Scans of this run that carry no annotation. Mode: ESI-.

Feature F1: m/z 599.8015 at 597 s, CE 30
503.8170 ... 10.5%,
515.7809 ... 10.6%,
545.3328 ... 14.6%,
545.7744 ... 32.8%,
545.8113 ... 27.3%,
563.7537 ... 11.1%,
563.8157 ... 100.0%,
581.7659 ... 15.1%,
581.7955 ... 33.9%,
581.8259 ... 33.9%

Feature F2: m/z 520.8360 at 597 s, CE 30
400.8533 ... 27.8%,
440.7737 ... 19.4%,
440.8291 ... 82.6%,
466.8315 ... 100.0%,
484.7909 ... 15.3%,
484.8208 ... 66.3%,
484.8366 ... 76.4%,
484.8928 ... 25.5%,
502.8163 ... 23.4%,
502.8535 ... 15.6%

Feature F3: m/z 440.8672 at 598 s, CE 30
42.9995 ... 4.8%,
265.1472 ... 62.1%,
266.1555 ... 9.0%,
267.1468 ... 46.5%,
362.9102 ... 4.8%,
378.8647 ... 13.0%,
386.8506 ... 5.4%,
404.8372 ... 11.3%,
404.8881 ... 10.1%,
422.8632 ... 100.0%

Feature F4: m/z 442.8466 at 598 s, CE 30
59.0138 ... 19.2%,
146.9723 ... 19.0%,
267.1475 ... 10.2%,
318.8479 ... 28.0%,
362.8728 ... 41.7%,
380.8515 ... 24.4%,
380.8747 ... 11.9%,
406.8501 ... 12.6%,
424.8559 ... 100.0%,
424.8904 ... 51.6%

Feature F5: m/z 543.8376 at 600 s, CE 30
265.1497 ... 49.4%,
422.8634 ... 62.4%,
440.8337 ... 63.7%,
507.8130 ... 77.5%,
507.8371 ... 40.3%,
507.8700 ... 48.2%,
507.8947 ... 43.9%,
525.8181 ... 82.0%,
525.8367 ... 100.0%,
525.8562 ... 85.7%

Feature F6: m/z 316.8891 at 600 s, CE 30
116.9288 ... 100.0%,
176.8965 ... 18.0%,
194.9043 ... 43.0%,
240.9091 ... 7.9%,
254.8808 ... 7.3%,
258.9216 ... 35.8%,
260.9267 ... 6.1%,
280.9011 ... 35.2%,
298.8661 ... 11.8%,
298.9142 ... 11.3%

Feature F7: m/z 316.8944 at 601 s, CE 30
99.9272 ... 9.1%,
116.9287 ... 100.0%,
176.8939 ... 26.4%,
194.9037 ... 38.1%,
238.9575 ... 7.0%,
258.9232 ... 43.8%,
280.8500 ... 5.7%,
280.9037 ... 15.2%,
298.8880 ... 19.6%,
298.9150 ... 15.7%

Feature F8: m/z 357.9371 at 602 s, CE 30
61.9888 ... 100.0%,
258.9236 ... 51.4%

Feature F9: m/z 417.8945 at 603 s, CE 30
59.0144 ... 15.6%,
119.9489 ... 11.9%,
265.1440 ... 9.5%,
274.8857 ... 59.0%,
318.8886 ... 100.0%,
336.9055 ... 41.3%,
381.8454 ... 11.3%,
381.8642 ... 11.3%,
399.8306 ... 31.9%,
399.8715 ... 21.8%

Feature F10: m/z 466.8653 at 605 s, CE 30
293.1700 ... 38.5%,
319.8821 ... 40.2%,
319.9097 ... 8.9%,
363.8934 ... 100.0%,
382.9290 ... 19.5%,
404.8708 ... 20.1%,
430.8876 ... 15.5%,
430.9109 ... 31.1%,
448.8442 ... 37.0%,
448.8895 ... 26.4%

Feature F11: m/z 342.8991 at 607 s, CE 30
59.0159 ... 19.9%,
61.9878 ... 15.2%,
61.9913 ... 14.8%,
239.9235 ... 29.9%,
257.9296 ... 100.0%,
280.8509 ... 32.3%

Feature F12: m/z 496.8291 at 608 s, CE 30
318.8850 ... 29.3%,
396.8771 ... 26.2%,
412.8259 ... 26.7%,
418.8503 ... 26.9%,
434.8141 ... 34.3%,
442.8422 ... 34.6%,
460.8129 ... 49.4%,
460.8418 ... 28.2%,
478.8011 ... 100.0%,
478.8247 ... 35.9%

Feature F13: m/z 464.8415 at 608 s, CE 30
59.0141 ... 15.3%,
260.9121 ... 27.2%,
317.8949 ... 18.8%,
318.8918 ... 30.0%,
321.8881 ... 15.1%,
361.8994 ... 100.0%,
402.8608 ... 16.9%,
428.8902 ... 21.8%,
446.8690 ... 53.3%,
446.9090 ... 71.1%

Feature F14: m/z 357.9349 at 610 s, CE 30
61.9886 ... 100.0%,
258.9219 ... 45.8%

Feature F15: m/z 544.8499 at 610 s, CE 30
265.1512 ... 10.2%,
412.8254 ... 26.8%,
423.8668 ... 31.0%,
466.8746 ... 13.4%,
480.9757 ... 9.4%,
490.9102 ... 9.6%,
508.7974 ... 9.8%,
508.8519 ... 18.6%,
508.8693 ... 16.1%,
526.8369 ... 100.0%

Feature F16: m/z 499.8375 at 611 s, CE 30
248.9864 ... 18.5%,
362.8502 ... 22.3%,
362.8943 ... 52.0%,
380.8632 ... 18.5%,
396.8684 ... 78.1%,
403.8638 ... 19.6%,
423.8497 ... 22.1%,
463.8092 ... 40.9%,
463.8413 ... 65.0%,
481.8350 ... 100.0%

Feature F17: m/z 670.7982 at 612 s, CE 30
523.8467 ... 43.7%,
549.8162 ... 98.4%,
567.8282 ... 31.8%,
567.8920 ... 100.0%,
634.7858 ... 96.1%,
634.8338 ... 28.8%,
634.9188 ... 28.8%,
652.7866 ... 58.5%,
652.8058 ... 73.1%,
652.8317 ... 34.1%

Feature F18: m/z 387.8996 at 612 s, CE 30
59.0129 ... 27.6%,
61.9872 ... 32.0%,
127.9781 ... 12.2%,
135.9733 ... 12.2%,
232.9342 ... 16.0%,
284.9157 ... 35.9%,
284.9433 ... 28.3%,
302.9246 ... 100.0%,
302.9439 ... 16.0%,
351.9193 ... 15.7%

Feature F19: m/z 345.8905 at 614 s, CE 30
43.0030 ... 4.2%,
59.0183 ... 4.9%,
61.9887 ... 54.2%,
225.9452 ... 9.6%,
258.9191 ... 10.3%,
260.9215 ... 100.0%,
283.9322 ... 10.8%,
327.9286 ... 7.7%

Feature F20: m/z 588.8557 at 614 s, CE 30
467.8765 ... 31.2%,
469.8558 ... 10.8%,
526.8067 ... 11.4%,
526.8458 ... 13.7%,
552.8376 ... 100.0%,
552.8652 ... 24.9%,
552.8895 ... 19.3%,
570.8094 ... 15.1%,
570.8398 ... 69.5%,
570.8717 ... 23.5%

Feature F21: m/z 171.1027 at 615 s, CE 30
96.9577 ... 100.0%

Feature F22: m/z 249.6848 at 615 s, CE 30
249.9789 ... 100.0%,
249.9950 ... 13.0%

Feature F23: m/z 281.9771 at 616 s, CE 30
45.9943 ... 8.2%,
61.9887 ... 100.0%,
178.9817 ... 64.7%

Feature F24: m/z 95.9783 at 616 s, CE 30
60.9665 ... 8.2%,
77.9702 ... 100.0%,
79.9578 ... 20.3%

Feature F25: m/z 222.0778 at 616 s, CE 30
61.9895 ... 100.0%,
95.9756 ... 11.3%,
159.8912 ... 21.9%

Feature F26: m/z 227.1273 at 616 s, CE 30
181.0956 ... 100.0%

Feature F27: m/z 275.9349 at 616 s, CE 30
214.9141 ... 19.2%,
239.9156 ... 48.2%,
257.9264 ... 100.0%

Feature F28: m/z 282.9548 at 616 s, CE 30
59.0145 ... 16.8%,
248.9780 ... 100.0%

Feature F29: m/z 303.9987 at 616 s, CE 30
61.9891 ... 100.0%

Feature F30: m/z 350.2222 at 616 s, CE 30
96.9576 ... 6.8%,
265.1461 ... 100.0%

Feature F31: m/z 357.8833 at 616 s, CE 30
61.9881 ... 100.0%,
258.9215 ... 35.7%

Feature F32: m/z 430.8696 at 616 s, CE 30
59.0154 ... 100.0%

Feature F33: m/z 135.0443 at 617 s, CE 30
99.9261 ... 100.0%

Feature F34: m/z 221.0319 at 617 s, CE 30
61.9875 ... 64.3%,
120.9446 ... 22.4%,
150.0649 ... 100.0%,
178.9848 ... 27.3%

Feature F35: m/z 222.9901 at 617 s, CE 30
42.9997 ... 21.5%,
61.9892 ... 38.7%,
149.0069 ... 100.0%

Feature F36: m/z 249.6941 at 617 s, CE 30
249.9770 ... 100.0%,
249.9919 ... 16.7%

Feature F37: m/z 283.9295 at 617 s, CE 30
61.9909 ... 100.0%

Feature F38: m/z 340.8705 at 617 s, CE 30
59.0143 ... 82.5%,
61.9893 ... 62.0%,
220.9066 ... 63.8%,
304.9340 ... 100.0%

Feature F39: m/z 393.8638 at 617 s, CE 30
59.0134 ... 43.1%,
116.9335 ... 15.2%,
274.8708 ... 69.7%,
317.8847 ... 100.0%

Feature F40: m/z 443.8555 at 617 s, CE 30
340.8635 ... 16.7%,
340.8812 ... 100.0%

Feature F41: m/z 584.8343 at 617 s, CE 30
465.8394 ... 46.1%,
465.8712 ... 18.4%,
530.8418 ... 9.8%,
548.8333 ... 100.0%

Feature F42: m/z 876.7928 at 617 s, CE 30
796.7560 ... 96.3%,
858.7595 ... 100.0%

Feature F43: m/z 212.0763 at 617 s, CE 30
61.9903 ... 100.0%

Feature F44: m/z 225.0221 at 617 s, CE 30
59.0139 ... 100.0%,
149.0049 ... 19.1%

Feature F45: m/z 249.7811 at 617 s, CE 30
249.9583 ... 5.2%,
249.9801 ... 100.0%

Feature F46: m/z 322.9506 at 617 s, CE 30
43.0009 ... 32.2%,
59.0145 ... 18.9%,
238.9378 ... 75.9%,
265.1634 ... 100.0%

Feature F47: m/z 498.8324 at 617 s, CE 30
194.8977 ... 16.9%,
248.9744 ... 57.1%,
248.9897 ... 100.0%,
422.8428 ... 74.5%,
422.8780 ... 24.8%,
444.8497 ... 63.7%,
462.8284 ... 52.0%

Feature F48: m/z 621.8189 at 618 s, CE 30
547.8173 ... 96.7%,
585.7711 ... 100.0%

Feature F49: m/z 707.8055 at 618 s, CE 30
247.7484 ... 27.4%,
653.7752 ... 33.3%,
653.8308 ... 100.0%,
689.7927 ... 57.1%

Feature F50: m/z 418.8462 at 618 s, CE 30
59.0148 ... 57.3%,
61.9876 ... 23.5%,
281.1050 ... 100.0%,
294.9048 ... 51.2%,
340.8713 ... 55.1%

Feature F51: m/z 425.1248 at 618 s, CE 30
61.9916 ... 27.3%,
146.9670 ... 16.5%,
388.9038 ... 100.0%,
406.9048 ... 15.0%

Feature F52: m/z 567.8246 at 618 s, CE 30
402.8852 ... 36.4%,
464.8935 ... 39.1%,
464.9087 ... 19.5%,
486.8548 ... 100.0%,
487.7950 ... 80.1%,
549.8555 ... 21.3%

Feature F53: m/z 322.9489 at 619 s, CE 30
59.0158 ... 50.5%,
61.9887 ... 17.1%,
116.9259 ... 20.9%,
238.9496 ... 20.2%,
256.9120 ... 31.3%,
256.9585 ... 32.2%,
260.8844 ... 19.3%,
265.1488 ... 100.0%,
304.8791 ... 30.4%,
304.9463 ... 93.0%

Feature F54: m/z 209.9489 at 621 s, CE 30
61.9900 ... 100.0%

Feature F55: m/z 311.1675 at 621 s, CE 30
59.0165 ... 12.8%,
61.9899 ... 11.8%,
274.8834 ... 60.8%,
311.1684 ... 100.0%

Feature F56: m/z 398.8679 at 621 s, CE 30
59.0150 ... 23.5%,
116.9274 ... 14.2%,
121.9413 ... 19.3%,
296.8720 ... 30.2%,
314.8776 ... 23.3%,
362.8536 ... 100.0%,
380.8434 ... 68.3%,
380.8658 ... 34.2%

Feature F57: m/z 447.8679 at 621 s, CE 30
43.0000 ... 6.8%,
61.9876 ... 10.8%,
363.8487 ... 52.6%,
429.9368 ... 100.0%

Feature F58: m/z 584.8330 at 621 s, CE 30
465.8653 ... 75.9%,
522.8138 ... 23.0%,
548.7537 ... 35.3%,
548.8032 ... 94.1%,
548.8309 ... 100.0%,
566.7906 ... 12.0%,
566.8107 ... 47.8%

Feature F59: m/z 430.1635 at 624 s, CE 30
61.9883 ... 39.8%,
126.0555 ... 70.9%,
127.9815 ... 100.0%,
146.9695 ... 30.6%,
249.1242 ... 79.7%,
292.1231 ... 86.3%,
292.1338 ... 43.2%

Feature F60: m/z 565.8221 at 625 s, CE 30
165.8963 ... 13.6%,
446.8690 ... 22.3%,
462.8297 ... 100.0%,
480.8433 ... 18.5%,
484.8319 ... 14.0%,
485.8412 ... 18.6%,
529.8083 ... 26.8%,
529.8266 ... 24.3%,
547.8221 ... 76.7%,
547.8608 ... 14.8%

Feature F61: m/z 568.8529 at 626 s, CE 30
146.9634 ... 11.7%,
403.8682 ... 8.4%,
423.8280 ... 6.7%,
447.8744 ... 10.3%,
465.8145 ... 8.0%,
465.8704 ... 100.0%,
483.8530 ... 8.2%,
506.8558 ... 5.2%,
532.8906 ... 8.6%,
550.8498 ... 7.3%

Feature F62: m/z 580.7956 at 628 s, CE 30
146.9685 ... 13.2%,
466.8795 ... 17.6%,
477.5800 ... 17.8%,
486.8940 ... 24.0%,
526.8137 ... 17.2%,
526.8318 ... 64.8%,
544.7751 ... 43.7%,
544.7875 ... 100.0%,
544.8252 ... 51.6%,
562.7693 ... 32.3%

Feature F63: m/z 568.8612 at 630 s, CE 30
380.8289 ... 19.7%,
387.9104 ... 5.3%,
403.8554 ... 5.4%,
447.8878 ... 11.4%,
465.8775 ... 100.0%,
514.9431 ... 9.1%,
532.8574 ... 6.2%,
550.7913 ... 15.8%

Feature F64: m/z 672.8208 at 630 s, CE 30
146.9627 ... 12.4%,
265.1547 ... 8.3%,
466.8678 ... 22.2%,
551.8342 ... 8.0%,
551.8572 ... 8.0%,
551.9133 ... 16.1%,
569.8495 ... 100.0%,
573.8291 ... 16.4%,
636.9218 ... 4.3%,
654.7866 ... 17.5%

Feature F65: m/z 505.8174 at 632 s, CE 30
116.9301 ... 20.7%,
127.9829 ... 26.0%,
384.8512 ... 22.6%,
384.8667 ... 22.6%,
402.8410 ... 100.0%,
402.8645 ... 38.5%,
425.8456 ... 31.6%,
487.8130 ... 25.4%,
487.8689 ... 25.4%,
487.9169 ... 76.2%

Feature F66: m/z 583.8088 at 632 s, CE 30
146.9648 ... 6.5%,
402.8616 ... 24.1%,
464.8466 ... 31.7%,
484.8082 ... 29.4%,
503.8205 ... 18.0%,
521.7902 ... 6.1%,
547.8221 ... 100.0%,
565.8134 ... 12.7%

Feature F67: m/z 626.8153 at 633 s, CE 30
61.9871 ... 6.8%,
146.9645 ... 28.1%,
487.2739 ... 32.0%,
523.8347 ... 9.9%,
572.8331 ... 20.8%,
572.8566 ... 20.8%,
590.8728 ... 28.1%,
608.7680 ... 100.0%

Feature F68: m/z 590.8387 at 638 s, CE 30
146.9655 ... 22.6%,
236.0930 ... 22.9%,
303.0480 ... 36.4%,
487.8557 ... 79.9%,
487.8904 ... 26.4%,
536.8229 ... 27.7%,
554.8279 ... 70.3%,
572.8331 ... 100.0%,
572.8702 ... 39.3%,
573.0980 ... 21.4%

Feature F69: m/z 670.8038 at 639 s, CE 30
146.9648 ... 27.6%,
464.8897 ... 26.5%,
466.8553 ... 25.3%,
466.8783 ... 55.9%,
549.8123 ... 36.8%,
567.8885 ... 17.6%,
634.8000 ... 100.0%,
634.8728 ... 18.6%,
652.7504 ... 18.9%,
652.7902 ... 69.2%

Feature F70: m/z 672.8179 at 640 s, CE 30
146.9703 ... 43.5%,
401.9135 ... 31.6%,
466.8523 ... 46.9%,
466.8703 ... 65.6%,
551.8624 ... 100.0%,
569.8474 ... 59.3%,
569.8727 ... 47.0%,
591.8284 ... 30.7%,
636.8030 ... 55.7%,
636.8602 ... 31.8%

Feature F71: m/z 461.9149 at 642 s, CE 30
61.9887 ... 21.9%,
146.9663 ... 18.0%,
257.9254 ... 10.5%,
318.8875 ... 88.0%,
336.8979 ... 12.9%,
362.8947 ... 100.0%,
381.8530 ... 13.5%,
385.9423 ... 13.1%,
425.8492 ... 29.5%,
443.8447 ... 29.6%

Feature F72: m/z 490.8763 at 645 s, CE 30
59.0161 ... 29.3%,
60.9930 ... 100.0%,
146.9651 ... 40.3%,
320.8588 ... 62.4%,
366.8409 ... 18.6%,
387.8766 ... 25.5%,
387.9021 ... 45.5%,
387.9245 ... 79.0%,
405.9440 ... 49.0%,
410.8325 ... 45.2%

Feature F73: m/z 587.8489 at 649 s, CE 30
146.9633 ... 49.5%,
231.9456 ... 33.2%,
422.8565 ... 33.6%,
440.8021 ... 34.3%,
466.8593 ... 100.0%,
484.7935 ... 24.0%,
484.8277 ... 95.9%,
551.8561 ... 76.8%,
569.8485 ... 84.5%,
569.8804 ... 78.0%

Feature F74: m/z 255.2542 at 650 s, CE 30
59.0158 ... 37.3%,
61.9890 ... 63.8%,
136.9396 ... 31.6%,
192.8964 ... 28.1%,
198.9504 ... 100.0%,
237.2222 ... 66.5%,
240.0044 ... 41.8%,
240.2404 ... 25.1%,
241.0752 ... 33.5%,
244.7529 ... 25.3%

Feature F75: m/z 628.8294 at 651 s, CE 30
146.9653 ... 100.0%,
442.7801 ... 45.1%,
507.8444 ... 38.6%,
509.8263 ... 38.7%,
509.8875 ... 38.7%,
525.8367 ... 77.4%,
592.7984 ... 31.3%,
592.8787 ... 93.9%,
592.9075 ... 49.6%,
610.7901 ... 52.9%

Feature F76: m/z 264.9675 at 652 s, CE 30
96.9602 ... 100.0%

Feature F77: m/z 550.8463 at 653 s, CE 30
146.9642 ... 58.2%,
222.0730 ... 13.9%,
225.7983 ... 14.0%,
318.9087 ... 13.3%,
362.9002 ... 25.3%,
403.8667 ... 58.0%,
447.8516 ... 45.3%,
447.8707 ... 100.0%,
465.8794 ... 67.3%,
532.9459 ... 23.6%

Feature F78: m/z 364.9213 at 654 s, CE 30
59.0161 ... 30.8%,
61.9886 ... 18.2%,
116.9295 ... 37.6%,
176.8894 ... 13.5%,
180.8937 ... 16.4%,
194.9060 ... 100.0%,
265.1423 ... 43.8%,
265.1623 ... 17.0%,
328.9215 ... 18.4%,
347.2597 ... 15.6%

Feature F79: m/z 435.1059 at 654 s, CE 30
61.9882 ... 19.4%,
146.9664 ... 9.6%,
153.0109 ... 10.9%,
265.1469 ... 100.0%,
274.8765 ... 11.7%,
283.2782 ... 11.8%,
318.8798 ... 23.5%,
336.9017 ... 16.1%,
350.1275 ... 19.7%,
362.9081 ... 10.0%

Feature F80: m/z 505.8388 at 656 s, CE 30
61.9888 ... 33.6%,
116.9283 ... 55.0%,
146.9660 ... 26.1%,
265.1462 ... 15.0%,
327.7976 ... 14.8%,
380.8230 ... 21.3%,
384.8317 ... 58.3%,
402.8508 ... 100.0%,
442.7920 ... 15.8%,
487.8247 ... 48.2%

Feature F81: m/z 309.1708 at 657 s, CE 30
59.0132 ... 76.9%,
61.9884 ... 100.0%,
96.9604 ... 83.6%,
116.9282 ... 25.5%,
127.0808 ... 37.9%,
160.9942 ... 34.2%,
189.0850 ... 27.8%,
193.1005 ... 28.1%,
225.0694 ... 40.4%,
249.0821 ... 42.5%

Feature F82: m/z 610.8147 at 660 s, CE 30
146.9678 ... 74.9%,
422.8538 ... 47.5%,
422.8971 ... 28.5%,
424.8371 ... 100.0%,
440.8790 ... 55.8%,
447.8534 ... 29.3%,
486.8134 ... 71.4%,
507.8313 ... 57.3%,
507.9255 ... 57.3%,
592.8087 ... 64.7%

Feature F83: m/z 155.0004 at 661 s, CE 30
59.0140 ... 100.0%,
76.9708 ... 7.0%,
136.9372 ... 8.8%

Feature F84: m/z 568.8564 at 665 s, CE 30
146.9680 ... 13.7%,
422.8648 ... 9.9%,
447.8712 ... 18.8%,
449.8730 ... 6.8%,
465.8398 ... 18.7%,
465.8701 ... 100.0%,
465.9057 ... 9.6%

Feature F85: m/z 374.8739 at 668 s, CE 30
59.0136 ... 100.0%,
61.9878 ... 37.6%,
78.9211 ... 9.1%,
116.9308 ... 9.7%,
119.9463 ... 9.3%,
146.9644 ... 92.5%,
303.8209 ... 5.5%,
312.0963 ... 7.5%,
312.8752 ... 7.5%,
320.8548 ... 5.7%

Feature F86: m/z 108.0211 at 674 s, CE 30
66.0103 ... 100.0%,
99.9264 ... 62.6%

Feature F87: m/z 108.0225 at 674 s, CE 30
66.0094 ... 100.0%

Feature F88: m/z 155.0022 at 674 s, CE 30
59.0141 ... 100.0%,
76.9693 ... 5.1%,
136.9370 ... 4.0%

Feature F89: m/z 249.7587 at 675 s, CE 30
249.9804 ... 100.0%

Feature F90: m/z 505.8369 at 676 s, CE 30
61.9890 ... 27.8%,
116.9290 ... 100.0%,
146.9609 ... 13.2%,
146.9728 ... 13.2%,
327.8034 ... 49.2%,
380.8307 ... 21.2%,
384.8402 ... 16.0%,
402.8553 ... 21.8%,
402.8708 ... 32.8%,
424.8306 ... 78.5%

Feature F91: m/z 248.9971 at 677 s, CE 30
248.9800 ... 100.0%

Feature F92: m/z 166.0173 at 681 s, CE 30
45.9927 ... 31.0%,
80.9166 ... 28.3%,
92.0254 ... 32.9%,
95.0089 ... 24.5%,
121.0291 ... 94.3%,
135.0600 ... 21.9%,
136.0529 ... 100.0%,
138.0180 ... 36.9%,
150.0104 ... 41.3%,
151.0289 ... 46.4%

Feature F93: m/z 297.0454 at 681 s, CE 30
59.0156 ... 32.7%,
61.9912 ... 26.2%,
149.0019 ... 31.2%,
149.0114 ... 15.1%,
183.0110 ... 23.1%,
233.1567 ... 39.0%,
264.9874 ... 95.8%,
281.0157 ... 100.0%

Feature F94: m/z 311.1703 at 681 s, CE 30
59.0119 ... 7.9%,
59.0183 ... 4.1%,
61.9876 ... 2.8%,
98.0552 ... 8.7%,
183.0096 ... 2.4%,
183.0199 ... 9.5%,
188.9437 ... 14.5%,
274.8785 ... 23.2%,
311.1678 ... 100.0%

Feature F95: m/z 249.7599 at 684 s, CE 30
61.9890 ... 100.0%

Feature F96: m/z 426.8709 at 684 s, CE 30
59.0113 ... 70.4%,
61.9887 ... 41.2%,
116.9246 ... 41.2%,
326.8620 ... 47.3%,
364.8722 ... 100.0%,
390.9021 ... 77.6%

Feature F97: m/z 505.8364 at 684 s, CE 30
61.9859 ... 14.7%,
116.9295 ... 49.6%,
146.9688 ... 22.7%,
402.8418 ... 100.0%,
487.8387 ... 27.5%

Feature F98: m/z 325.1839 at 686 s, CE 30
59.0141 ... 5.7%,
61.9880 ... 2.3%,
183.0111 ... 6.0%,
183.0168 ... 8.0%,
209.0242 ... 3.2%,
265.1454 ... 3.6%,
325.1796 ... 100.0%

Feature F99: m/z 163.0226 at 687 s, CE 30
61.9884 ... 100.0%,
125.9027 ... 9.1%,
135.0421 ... 4.1%

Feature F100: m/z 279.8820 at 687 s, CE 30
61.9881 ... 100.0%,
135.9734 ... 8.0%,
176.8965 ... 40.7%,
194.9042 ... 16.8%,
194.9140 ... 5.6%

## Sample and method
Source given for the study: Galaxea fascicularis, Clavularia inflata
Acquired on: ABI Sciex 6600 TripleTOF
Time: 72 h
Method: HILIC, negative mode
Treatment: control (27 °C)
Material: whole coral holobiont
Sample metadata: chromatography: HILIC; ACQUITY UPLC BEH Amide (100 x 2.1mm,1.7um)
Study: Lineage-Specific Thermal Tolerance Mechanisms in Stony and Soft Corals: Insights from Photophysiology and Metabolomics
